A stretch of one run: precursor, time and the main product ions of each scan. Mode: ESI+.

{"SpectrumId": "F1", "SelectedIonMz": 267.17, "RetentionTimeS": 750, "data": [[98.999, 0.080], [155.015, 0.211], [209.216, 0.124], [211.070, 1.000], [231.192, 0.089], [249.230, 0.203]]}

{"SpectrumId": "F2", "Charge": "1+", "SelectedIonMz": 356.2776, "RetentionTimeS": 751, "data": [[227.096, 1.000], [233.155, 0.046], [234.139, 0.091], [310.376, 0.045], [320.229, 0.054], [338.393, 0.284], [339.247, 0.729], [356.273, 0.055]]}

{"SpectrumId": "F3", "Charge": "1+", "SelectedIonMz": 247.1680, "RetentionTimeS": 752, "data": [[125.096, 0.030], [135.080, 0.062], [149.059, 0.089], [149.096, 0.037], [151.075, 0.022], [159.080, 0.024], [163.075, 0.030], [163.111, 0.126], [173.096, 0.062], [175.111, 0.025], [177.091, 0.128], [187.111, 0.028], [191.106, 0.185], [200.119, 0.021], [201.127, 0.092], [219.137, 0.030], [229.158, 0.186], [247.169, 1.000]]}

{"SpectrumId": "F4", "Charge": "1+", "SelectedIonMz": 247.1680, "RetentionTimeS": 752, "data": [[107.072, 0.216], [125.101, 0.055], [135.069, 0.099], [149.094, 0.144], [151.085, 0.060], [163.145, 0.266], [175.161, 0.042], [177.131, 0.377], [189.171, 0.093], [191.116, 0.750], [201.134, 0.091], [203.114, 0.077], [205.161, 0.083], [219.170, 0.143], [229.188, 1.000]]}

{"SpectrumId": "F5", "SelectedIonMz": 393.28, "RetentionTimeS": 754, "data": [[123.117, 0.052], [135.080, 0.056], [149.059, 0.244], [207.113, 0.062], [208.116, 0.088], [233.151, 0.071], [261.146, 0.076], [271.132, 0.083], [306.183, 0.058], [307.183, 0.321], [308.187, 0.578], [309.200, 1.000], [333.239, 0.152], [337.023, 0.394], [337.191, 0.057], [350.187, 0.057], [361.234, 0.117], [375.246, 0.487]]}

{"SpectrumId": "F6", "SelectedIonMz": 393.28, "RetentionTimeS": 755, "data": [[307.215, 0.041], [308.228, 0.105], [309.182, 0.145], [375.287, 0.932], [376.249, 1.000]]}

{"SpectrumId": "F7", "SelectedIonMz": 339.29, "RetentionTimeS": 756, "data": [[149.194, 0.048], [151.156, 0.091], [217.145, 0.226], [269.187, 0.043], [275.333, 0.061], [283.201, 0.346], [285.278, 0.050], [293.345, 0.073], [303.320, 0.133], [321.329, 1.000], [339.295, 0.072]]}

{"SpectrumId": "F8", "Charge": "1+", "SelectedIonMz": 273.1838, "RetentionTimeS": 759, "data": [[135.074, 0.048], [149.140, 0.092], [163.153, 0.043], [177.175, 0.048], [189.160, 0.063], [213.193, 0.041], [215.110, 0.056], [217.158, 0.270], [231.271, 0.061], [245.249, 0.059], [255.188, 1.000], [273.186, 0.152]]}

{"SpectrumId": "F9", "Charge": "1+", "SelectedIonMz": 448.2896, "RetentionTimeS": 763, "data": [[149.171, 0.049], [300.734, 0.081], [337.289, 0.045], [347.219, 0.053], [361.282, 0.066], [376.394, 0.090], [389.268, 0.097], [390.253, 0.132], [391.287, 0.838], [393.110, 1.000], [403.380, 0.064], [405.315, 0.053], [413.358, 0.097], [431.301, 0.865], [432.323, 0.202], [440.292, 0.218], [441.058, 0.094]]}

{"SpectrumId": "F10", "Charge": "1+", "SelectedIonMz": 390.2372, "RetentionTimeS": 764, "data": [[306.203, 1.000], [307.126, 0.172], [362.231, 0.054], [390.239, 0.133]]}

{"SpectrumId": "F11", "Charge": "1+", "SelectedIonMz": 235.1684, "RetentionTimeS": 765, "data": [[95.085, 0.027], [97.101, 0.037], [113.059, 0.023], [123.044, 0.042], [135.080, 0.033], [137.059, 0.057], [147.080, 0.048], [149.059, 0.040], [151.075, 0.171], [161.096, 0.071], [165.091, 0.237], [175.111, 0.052], [179.106, 0.113], [189.163, 0.021], [193.122, 0.048], [207.174, 0.038], [217.158, 0.085], [235.169, 1.000]]}

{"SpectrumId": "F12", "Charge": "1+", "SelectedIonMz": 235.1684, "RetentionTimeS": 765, "data": [[97.102, 0.306], [109.140, 0.050], [111.120, 0.151], [113.147, 0.153], [135.168, 0.067], [137.053, 0.211], [147.189, 0.064], [149.076, 0.082], [151.099, 0.591], [161.125, 0.158], [163.146, 0.061], [165.118, 0.769], [175.201, 0.167], [177.114, 0.067], [179.178, 0.560], [193.126, 0.251], [207.185, 0.220], [217.134, 1.000]]}

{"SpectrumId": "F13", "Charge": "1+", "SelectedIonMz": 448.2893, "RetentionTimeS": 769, "data": [[390.219, 1.000], [430.294, 0.131], [431.205, 0.090], [439.811, 0.209]]}

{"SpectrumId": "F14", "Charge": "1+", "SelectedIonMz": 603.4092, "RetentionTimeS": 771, "data": [[121.064, 0.402], [131.070, 0.062], [133.085, 1.000], [147.080, 0.222], [149.096, 0.103], [163.111, 0.045], [165.090, 0.380], [177.111, 0.168], [191.106, 0.060], [209.117, 0.113], [233.189, 0.833], [259.204, 0.074], [277.215, 0.953]]}

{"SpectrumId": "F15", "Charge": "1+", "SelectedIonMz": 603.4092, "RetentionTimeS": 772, "data": [[133.082, 0.155], [177.087, 0.205], [221.180, 0.142], [265.154, 0.105], [277.230, 0.538], [279.142, 0.121], [299.159, 0.105], [303.207, 0.120], [309.215, 0.125], [321.187, 0.555], [490.677, 0.106], [491.313, 1.000], [515.340, 0.389], [559.404, 0.428], [560.352, 0.358], [585.324, 0.247], [586.405, 0.148], [594.614, 0.113]]}

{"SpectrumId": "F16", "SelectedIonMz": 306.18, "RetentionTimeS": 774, "data": [[91.054, 0.040], [92.057, 0.020], [212.237, 0.037], [213.240, 0.070], [222.123, 0.056], [223.107, 0.035], [306.180, 1.000]]}

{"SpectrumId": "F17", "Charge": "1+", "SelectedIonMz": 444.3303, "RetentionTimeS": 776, "data": [[121.064, 0.356], [133.086, 0.546], [147.080, 0.057], [165.091, 0.483], [177.112, 0.096], [209.117, 0.234], [227.127, 0.075], [233.189, 0.164], [271.153, 0.062], [277.216, 0.309], [315.179, 1.000], [427.304, 0.088]]}

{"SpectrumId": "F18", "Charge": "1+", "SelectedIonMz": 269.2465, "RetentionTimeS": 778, "data": [[95.085, 0.317], [97.101, 0.191], [109.101, 1.000], [111.116, 0.298], [121.101, 0.218], [123.116, 0.926], [127.111, 0.331], [135.117, 0.229], [137.132, 0.593], [147.080, 0.341], [149.132, 0.382], [151.148, 0.239], [163.148, 0.385], [177.163, 0.223], [191.179, 0.520], [193.194, 0.177], [233.226, 0.387], [269.246, 0.605]]}

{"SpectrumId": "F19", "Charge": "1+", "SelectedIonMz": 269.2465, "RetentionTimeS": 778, "data": [[95.094, 0.072], [99.118, 0.044], [109.120, 0.365], [123.112, 0.356], [127.115, 0.358], [137.128, 0.260], [149.136, 0.068], [151.145, 0.061], [163.182, 0.135], [165.177, 0.067], [177.154, 0.094], [191.179, 0.163], [193.226, 0.057], [207.250, 0.069], [225.197, 0.072], [233.231, 1.000], [251.231, 0.414]]}

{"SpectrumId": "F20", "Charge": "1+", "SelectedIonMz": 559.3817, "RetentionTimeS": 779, "data": [[121.064, 0.466], [131.070, 0.052], [133.086, 0.967], [147.080, 0.222], [149.096, 0.073], [163.111, 0.042], [165.091, 0.495], [177.112, 0.195], [191.107, 0.052], [209.117, 0.158], [233.189, 0.769], [259.205, 0.050], [277.216, 1.000]]}

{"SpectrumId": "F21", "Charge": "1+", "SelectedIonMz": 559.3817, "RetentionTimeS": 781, "data": [[133.079, 0.145], [177.074, 0.138], [221.168, 0.071], [235.128, 0.101], [255.143, 0.097], [265.224, 0.070], [277.245, 0.590], [279.259, 0.058], [321.236, 0.274], [323.321, 0.063], [359.224, 0.090], [365.213, 0.083], [447.282, 1.000], [471.370, 0.247], [514.554, 0.061], [515.457, 0.196], [516.418, 0.209], [541.321, 0.114]]}

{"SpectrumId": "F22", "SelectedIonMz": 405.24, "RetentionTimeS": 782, "data": [[169.133, 0.172], [170.141, 0.687], [291.194, 0.122], [303.181, 1.000], [321.191, 0.084], [375.251, 0.571]]}

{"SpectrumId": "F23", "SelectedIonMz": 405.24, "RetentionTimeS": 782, "data": [[169.146, 0.082], [170.140, 0.257], [303.192, 1.000], [375.266, 0.861], [387.315, 0.057]]}

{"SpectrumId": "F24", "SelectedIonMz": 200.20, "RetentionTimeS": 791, "data": [[59.965, 0.055], [80.994, 0.043], [85.080, 0.307], [88.012, 0.271], [103.041, 0.072], [116.142, 0.133], [122.147, 0.087], [125.100, 0.083], [137.123, 0.042], [144.158, 0.068], [153.142, 0.051], [154.190, 0.053], [158.067, 0.239], [159.018, 0.257], [164.145, 0.043], [182.164, 0.809], [183.190, 1.000]]}

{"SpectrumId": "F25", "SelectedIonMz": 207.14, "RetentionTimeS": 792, "data": [[95.101, 0.125], [107.118, 0.045], [109.111, 0.260], [119.156, 0.083], [133.135, 0.189], [135.165, 0.081], [137.084, 0.434], [147.152, 0.138], [150.155, 0.048], [151.074, 0.718], [161.082, 0.104], [163.123, 0.446], [179.200, 0.182], [189.206, 1.000]]}

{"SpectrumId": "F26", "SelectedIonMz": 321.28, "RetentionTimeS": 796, "data": [[109.119, 0.075], [123.092, 0.081], [137.147, 0.078], [149.108, 0.094], [151.141, 0.091], [195.202, 0.068], [203.121, 0.076], [209.156, 0.144], [219.164, 0.065], [233.196, 0.283], [235.177, 0.067], [237.185, 0.063], [261.324, 0.065], [263.207, 0.122], [265.168, 0.101], [275.249, 0.070], [285.250, 0.116], [303.245, 1.000]]}

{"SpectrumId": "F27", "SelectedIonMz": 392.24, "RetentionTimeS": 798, "data": [[290.181, 0.053], [306.180, 0.106], [307.184, 0.310], [308.191, 0.548], [374.242, 0.254], [392.244, 1.000]]}

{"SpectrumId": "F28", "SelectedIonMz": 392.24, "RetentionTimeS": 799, "data": [[290.187, 0.095], [306.217, 0.056], [307.271, 0.155], [308.260, 0.496], [309.216, 0.056], [374.316, 1.000]]}

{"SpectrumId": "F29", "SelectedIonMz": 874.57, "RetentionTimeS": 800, "data": [[227.202, 0.231], [814.673, 0.136], [856.847, 0.072], [857.698, 1.000]]}

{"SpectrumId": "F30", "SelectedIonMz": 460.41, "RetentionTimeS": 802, "data": [[140.099, 0.115], [227.172, 0.634], [228.133, 0.090], [321.269, 0.282], [348.280, 0.929], [349.327, 0.142], [403.236, 0.066], [404.227, 0.178], [407.129, 0.092], [415.295, 0.058], [425.211, 0.086], [437.885, 0.043], [442.307, 0.397], [443.282, 1.000], [451.546, 0.152], [460.413, 0.566]]}

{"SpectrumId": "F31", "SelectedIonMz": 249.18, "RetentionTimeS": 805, "data": [[109.115, 0.161], [123.165, 0.128], [135.110, 0.179], [137.099, 0.096], [149.059, 0.193], [151.128, 0.176], [163.190, 0.134], [165.117, 0.345], [175.143, 0.245], [176.214, 0.061], [179.141, 0.252], [189.209, 0.080], [193.180, 0.239], [203.146, 0.117], [205.212, 0.057], [207.212, 0.046], [221.204, 0.095], [231.163, 1.000]]}

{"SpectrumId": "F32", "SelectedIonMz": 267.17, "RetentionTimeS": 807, "data": [[99.022, 0.091], [155.059, 0.202], [211.134, 1.000], [249.244, 0.104]]}

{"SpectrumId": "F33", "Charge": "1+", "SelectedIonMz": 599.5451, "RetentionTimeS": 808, "data": [[348.347, 0.057], [460.469, 0.571], [486.498, 0.102], [487.496, 1.000], [582.443, 0.055]]}

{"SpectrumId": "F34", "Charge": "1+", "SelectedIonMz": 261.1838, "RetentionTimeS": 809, "data": [[135.080, 0.051], [139.112, 0.029], [149.059, 0.121], [149.096, 0.034], [159.080, 0.022], [163.111, 0.022], [173.096, 0.037], [175.111, 0.025], [177.091, 0.252], [187.111, 0.045], [191.106, 0.104], [201.127, 0.056], [205.122, 0.034], [215.143, 0.027], [217.158, 0.031], [233.151, 0.049], [243.174, 0.077], [261.184, 1.000]]}

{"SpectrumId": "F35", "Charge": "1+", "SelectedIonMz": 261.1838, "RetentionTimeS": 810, "data": [[107.053, 0.154], [135.160, 0.106], [139.130, 0.071], [149.055, 0.201], [151.137, 0.056], [163.143, 0.154], [175.157, 0.049], [177.144, 0.321], [187.121, 0.091], [189.200, 0.063], [191.091, 1.000], [201.179, 0.052], [203.110, 0.110], [205.128, 0.189], [215.233, 0.078], [217.240, 0.080], [233.190, 0.068], [243.175, 0.848]]}

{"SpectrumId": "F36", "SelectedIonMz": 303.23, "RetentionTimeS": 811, "data": [[91.016, 0.061], [149.133, 0.047], [181.212, 0.076], [191.150, 0.043], [212.212, 0.263], [215.121, 0.041], [219.088, 0.099], [233.114, 1.000], [246.987, 0.182], [257.196, 0.062], [259.324, 0.045], [275.228, 0.076], [285.239, 0.385]]}

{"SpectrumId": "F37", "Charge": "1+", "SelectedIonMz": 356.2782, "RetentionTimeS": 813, "data": [[227.124, 1.000], [234.112, 0.047], [320.323, 0.047], [339.248, 0.665]]}

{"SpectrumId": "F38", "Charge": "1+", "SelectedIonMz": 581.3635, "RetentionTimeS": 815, "data": [[195.049, 0.057], [302.197, 0.070], [481.144, 1.000], [481.956, 0.239], [507.347, 0.064], [518.789, 0.185], [521.493, 0.164], [523.393, 0.189], [525.220, 0.581], [526.179, 0.107], [537.602, 0.063], [546.543, 0.085], [549.423, 0.067], [562.633, 0.116], [563.480, 0.630], [564.521, 0.433], [572.540, 0.483], [573.490, 0.068]]}

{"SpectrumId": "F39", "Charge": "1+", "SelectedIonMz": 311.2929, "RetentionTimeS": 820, "data": [[95.120, 0.241], [97.092, 0.111], [109.115, 0.476], [111.083, 0.125], [123.116, 0.319], [125.086, 0.123], [127.117, 0.142], [137.114, 0.264], [149.151, 0.143], [151.120, 0.896], [165.157, 0.445], [179.154, 0.252], [191.156, 0.292], [205.197, 0.164], [233.293, 0.225], [255.147, 0.267], [275.255, 0.854], [293.246, 1.000]]}

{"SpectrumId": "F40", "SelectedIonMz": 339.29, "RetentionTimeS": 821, "data": [[151.166, 0.078], [217.160, 0.203], [275.285, 0.050], [283.166, 0.298], [293.310, 0.075], [303.263, 0.128], [321.295, 1.000]]}

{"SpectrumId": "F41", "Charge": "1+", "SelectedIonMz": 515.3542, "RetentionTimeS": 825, "data": [[133.093, 0.086], [177.137, 0.081], [209.115, 0.047], [277.248, 0.178], [279.133, 0.049], [303.271, 0.042], [315.198, 0.060], [321.246, 0.323], [403.251, 1.000], [427.281, 0.069], [471.354, 0.061]]}

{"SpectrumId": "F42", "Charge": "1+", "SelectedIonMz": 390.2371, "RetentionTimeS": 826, "data": [[223.052, 0.041], [306.186, 1.000], [307.129, 0.158], [362.259, 0.054]]}

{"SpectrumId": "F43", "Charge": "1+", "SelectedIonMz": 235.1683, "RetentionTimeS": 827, "data": [[95.085, 0.031], [97.101, 0.023], [123.044, 0.025], [123.116, 0.014], [133.064, 0.014], [135.080, 0.039], [137.059, 0.044], [147.080, 0.039], [149.096, 0.018], [151.075, 0.165], [161.096, 0.050], [165.091, 0.217], [175.111, 0.035], [179.106, 0.083], [193.122, 0.032], [207.174, 0.018], [217.158, 0.077], [235.169, 1.000]]}

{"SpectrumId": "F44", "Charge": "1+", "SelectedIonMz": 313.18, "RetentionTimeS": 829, "data": [[135.046, 0.161], [191.126, 1.000], [284.294, 0.079], [285.318, 0.048], [295.195, 0.138]]}

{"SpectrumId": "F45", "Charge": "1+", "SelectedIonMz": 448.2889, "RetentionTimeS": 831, "data": [[390.225, 1.000], [430.329, 0.059], [431.282, 0.053], [439.871, 0.046]]}

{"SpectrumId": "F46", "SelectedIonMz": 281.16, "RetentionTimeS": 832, "data": [[149.011, 0.094], [150.035, 0.118], [151.052, 0.145], [169.188, 0.044], [205.106, 0.221], [206.128, 0.411], [207.072, 1.000], [223.193, 0.126], [225.164, 0.050], [235.255, 0.093], [245.235, 0.205], [263.219, 0.689]]}

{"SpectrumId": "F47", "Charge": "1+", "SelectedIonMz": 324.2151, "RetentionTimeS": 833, "data": [[279.180, 1.000], [306.301, 0.225], [307.314, 0.277]]}

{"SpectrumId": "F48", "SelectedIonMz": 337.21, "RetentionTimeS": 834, "data": [[109.113, 0.049], [151.129, 0.062], [177.138, 0.079], [191.189, 0.105], [195.144, 0.044], [209.125, 0.099], [235.282, 0.049], [251.164, 0.053], [263.298, 0.061], [279.274, 0.048], [281.145, 0.157], [283.229, 0.055], [291.218, 0.051], [301.275, 0.255], [319.279, 1.000], [320.318, 0.125]]}

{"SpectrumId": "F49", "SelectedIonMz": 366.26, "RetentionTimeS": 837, "data": [[149.133, 0.041], [245.194, 0.042], [297.139, 0.104], [306.267, 0.069], [308.261, 0.098], [310.235, 0.043], [311.307, 0.052], [321.348, 0.054], [330.311, 0.133], [331.310, 0.140], [334.251, 0.047], [348.289, 1.000], [349.360, 0.324], [366.263, 0.130]]}

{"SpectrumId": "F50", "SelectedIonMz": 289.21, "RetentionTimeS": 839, "data": [[135.070, 0.058], [149.118, 0.047], [151.062, 0.045], [167.134, 0.202], [191.119, 0.056], [205.153, 0.057], [215.200, 0.054], [229.159, 0.067], [233.149, 0.254], [243.174, 0.069], [253.185, 0.131], [271.195, 1.000]]}

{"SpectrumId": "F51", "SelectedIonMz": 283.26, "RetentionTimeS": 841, "data": [[95.110, 0.052], [99.110, 0.078], [109.096, 0.093], [123.107, 0.182], [137.103, 0.121], [141.128, 0.082], [149.135, 0.051], [151.147, 0.157], [163.169, 0.066], [165.190, 0.079], [177.139, 0.078], [223.266, 0.070], [227.106, 0.130], [237.287, 0.056], [239.265, 0.072], [247.236, 0.503], [265.211, 1.000], [266.245, 0.056]]}

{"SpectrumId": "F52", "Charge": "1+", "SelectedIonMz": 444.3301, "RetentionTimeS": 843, "data": [[121.064, 0.365], [133.085, 0.521], [147.080, 0.063], [165.090, 0.502], [177.112, 0.111], [209.116, 0.264], [227.127, 0.086], [233.189, 0.183], [271.153, 0.050], [277.215, 0.309], [315.179, 1.000], [427.304, 0.106]]}

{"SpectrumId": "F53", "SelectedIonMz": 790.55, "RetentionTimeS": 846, "data": [[227.160, 0.371], [359.264, 0.043], [605.597, 0.380], [772.958, 0.098], [773.605, 1.000]]}

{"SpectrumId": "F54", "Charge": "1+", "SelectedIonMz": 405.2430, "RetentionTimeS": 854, "data": [[155.117, 0.049], [169.133, 0.217], [170.141, 0.984], [291.193, 0.271], [303.181, 1.000], [321.191, 0.114], [375.250, 0.655]]}

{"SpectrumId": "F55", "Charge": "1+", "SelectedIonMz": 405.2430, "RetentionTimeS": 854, "data": [[169.153, 0.073], [170.146, 0.278], [303.190, 1.000], [375.236, 0.820], [387.268, 0.072]]}

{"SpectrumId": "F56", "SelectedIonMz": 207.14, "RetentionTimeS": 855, "data": [[57.037, 0.196], [101.131, 0.315], [109.070, 0.357], [121.137, 0.058], [123.097, 0.662], [133.128, 0.125], [137.113, 0.461], [149.183, 0.528], [151.177, 0.672], [163.139, 0.319], [165.190, 0.396], [179.122, 0.289], [189.113, 1.000]]}

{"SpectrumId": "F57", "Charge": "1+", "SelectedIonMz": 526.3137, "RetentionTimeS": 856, "data": [[209.135, 0.094], [227.176, 0.121], [255.203, 0.074], [285.147, 0.051], [385.231, 0.711], [453.203, 0.680], [508.336, 0.284], [509.376, 1.000], [517.857, 0.480]]}

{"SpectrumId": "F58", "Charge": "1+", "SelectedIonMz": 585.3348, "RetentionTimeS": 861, "data": [[159.152, 0.042], [216.129, 0.637], [298.185, 0.070], [371.261, 1.000], [453.347, 0.054], [538.392, 0.100]]}

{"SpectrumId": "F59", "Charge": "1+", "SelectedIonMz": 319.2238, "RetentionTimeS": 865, "data": [[95.085, 0.134], [109.101, 0.124], [111.116, 0.278], [121.101, 0.182], [135.080, 0.202], [137.132, 0.664], [149.059, 0.629], [149.096, 0.158], [151.148, 0.184], [155.143, 0.124], [165.091, 1.000], [177.091, 0.114], [179.142, 0.154], [191.106, 0.142], [197.153, 0.282], [261.184, 0.656], [301.215, 0.282], [319.225, 0.608]]}

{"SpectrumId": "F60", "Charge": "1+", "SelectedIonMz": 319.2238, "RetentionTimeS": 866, "data": [[123.136, 0.050], [135.118, 0.089], [137.116, 0.458], [149.070, 0.180], [151.138, 0.079], [161.190, 0.046], [165.102, 0.121], [179.136, 0.235], [191.118, 0.048], [197.165, 1.000], [207.148, 0.145], [217.224, 0.100], [261.292, 0.095], [263.097, 0.625], [273.197, 0.095], [301.226, 1.000]]}

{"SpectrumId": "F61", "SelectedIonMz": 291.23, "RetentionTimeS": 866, "data": [[151.089, 0.136], [235.164, 0.060], [245.216, 0.109], [255.217, 0.126], [273.201, 1.000]]}

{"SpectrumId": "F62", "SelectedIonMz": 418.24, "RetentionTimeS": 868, "data": [[209.249, 0.050], [292.217, 0.085], [316.177, 0.330], [317.196, 0.129], [318.205, 0.073], [334.155, 0.131], [337.332, 0.046], [355.334, 0.133], [361.284, 0.055], [362.167, 0.073], [372.212, 0.489], [373.283, 0.106], [382.365, 0.204], [383.206, 0.054], [399.285, 0.059], [400.244, 0.610], [401.234, 0.289], [418.237, 1.000]]}

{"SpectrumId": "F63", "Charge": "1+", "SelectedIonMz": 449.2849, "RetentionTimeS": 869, "data": [[123.096, 0.095], [320.318, 0.070], [387.044, 0.329], [388.023, 0.075], [390.300, 0.074], [391.290, 0.112], [392.292, 0.392], [393.242, 0.076], [394.230, 0.100], [404.384, 0.116], [405.295, 0.305], [414.315, 0.113], [415.275, 0.101], [418.422, 0.078], [432.395, 1.000], [433.261, 0.383], [433.871, 0.088], [441.993, 0.087]]}

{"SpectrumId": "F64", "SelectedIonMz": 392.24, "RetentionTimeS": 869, "data": [[156.138, 0.039], [266.174, 0.024], [306.180, 0.123], [307.183, 0.409], [308.186, 0.579], [374.242, 0.126], [392.244, 1.000]]}

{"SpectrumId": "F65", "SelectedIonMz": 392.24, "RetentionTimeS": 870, "data": [[290.199, 0.059], [307.249, 0.119], [308.242, 0.234], [374.284, 1.000], [375.250, 0.051]]}

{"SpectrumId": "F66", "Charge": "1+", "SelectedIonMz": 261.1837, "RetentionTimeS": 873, "data": [[107.051, 0.219], [123.075, 0.051], [135.099, 0.140], [139.093, 0.074], [149.081, 0.250], [165.177, 0.063], [175.115, 0.063], [177.101, 0.485], [187.115, 0.080], [191.134, 0.573], [201.219, 0.079], [203.233, 0.203], [205.151, 0.264], [215.261, 0.067], [217.212, 0.101], [219.115, 0.064], [233.240, 0.100], [243.174, 1.000]]}

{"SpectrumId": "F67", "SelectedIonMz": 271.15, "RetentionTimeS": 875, "data": [[89.090, 0.353], [121.077, 0.103], [133.089, 0.314], [165.099, 1.000], [177.088, 0.383], [183.105, 0.189], [209.097, 0.507], [215.132, 0.046], [227.131, 0.109], [253.185, 0.194]]}

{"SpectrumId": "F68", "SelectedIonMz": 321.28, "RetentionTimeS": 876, "data": [[109.093, 0.068], [123.076, 0.088], [137.092, 0.070], [149.101, 0.112], [151.141, 0.096], [163.163, 0.058], [181.120, 0.059], [209.115, 0.167], [219.146, 0.059], [223.244, 0.056], [233.167, 0.074], [237.217, 0.068], [263.247, 0.089], [265.147, 0.116], [275.218, 0.073], [285.237, 0.131], [291.219, 0.056], [303.270, 1.000]]}

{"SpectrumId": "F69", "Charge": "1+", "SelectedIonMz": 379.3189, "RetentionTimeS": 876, "data": [[95.085, 0.161], [109.101, 0.473], [111.116, 0.147], [121.101, 0.134], [123.080, 0.138], [123.116, 0.350], [135.116, 0.138], [137.096, 0.171], [137.132, 0.171], [149.059, 0.185], [149.132, 0.219], [151.147, 0.214], [163.111, 0.156], [163.147, 0.146], [257.153, 0.290], [309.202, 0.141], [361.309, 0.416], [379.314, 1.000]]}

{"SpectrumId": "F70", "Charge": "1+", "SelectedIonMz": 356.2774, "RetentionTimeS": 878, "data": [[121.064, 0.274], [133.086, 0.133], [139.075, 0.043], [165.090, 0.437], [209.116, 0.036], [227.127, 0.844], [268.205, 0.133], [320.255, 0.120], [356.281, 1.000]]}

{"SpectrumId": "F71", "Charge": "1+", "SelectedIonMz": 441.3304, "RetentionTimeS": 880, "data": [[315.188, 1.000], [334.959, 0.113], [381.366, 0.057], [423.402, 0.167], [424.301, 0.056], [432.664, 0.057]]}

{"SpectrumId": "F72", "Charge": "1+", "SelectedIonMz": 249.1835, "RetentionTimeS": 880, "data": [[107.049, 0.018], [109.101, 0.076], [123.116, 0.026], [135.080, 0.177], [147.080, 0.046], [149.059, 0.035], [149.096, 0.095], [151.075, 0.155], [161.096, 0.049], [163.111, 0.032], [165.091, 0.105], [175.111, 0.162], [177.127, 0.025], [179.106, 0.116], [189.127, 0.028], [193.122, 0.043], [231.174, 0.083], [249.184, 1.000]]}

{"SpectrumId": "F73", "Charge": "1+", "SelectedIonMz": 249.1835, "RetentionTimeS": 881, "data": [[109.108, 0.165], [123.119, 0.107], [135.078, 0.193], [137.093, 0.093], [149.087, 0.152], [151.081, 0.199], [161.103, 0.062], [163.155, 0.120], [165.136, 0.239], [175.132, 0.261], [177.223, 0.051], [179.152, 0.244], [189.240, 0.054], [191.165, 0.101], [193.155, 0.157], [203.218, 0.070], [221.180, 0.088], [231.211, 1.000]]}

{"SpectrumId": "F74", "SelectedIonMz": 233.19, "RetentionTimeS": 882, "data": [[111.113, 0.052], [135.084, 0.624], [149.130, 0.299], [163.165, 1.000], [177.179, 0.335], [191.164, 0.048], [205.167, 0.060], [215.200, 0.124]]}

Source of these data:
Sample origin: Homo sapiens
Acquired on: LTQ Orbitrap Velos
Study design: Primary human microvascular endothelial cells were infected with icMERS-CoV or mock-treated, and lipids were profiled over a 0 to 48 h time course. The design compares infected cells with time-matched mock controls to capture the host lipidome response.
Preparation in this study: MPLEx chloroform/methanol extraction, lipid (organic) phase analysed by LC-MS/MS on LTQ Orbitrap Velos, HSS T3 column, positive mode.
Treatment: mock infection
Extract: MPLEx chloroform phase (lipids)
Time: 12 h
Material: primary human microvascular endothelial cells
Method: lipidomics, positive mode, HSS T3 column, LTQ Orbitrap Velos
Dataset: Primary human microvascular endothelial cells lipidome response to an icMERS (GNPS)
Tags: omics, lipidomics, MERS-CoV
Accession: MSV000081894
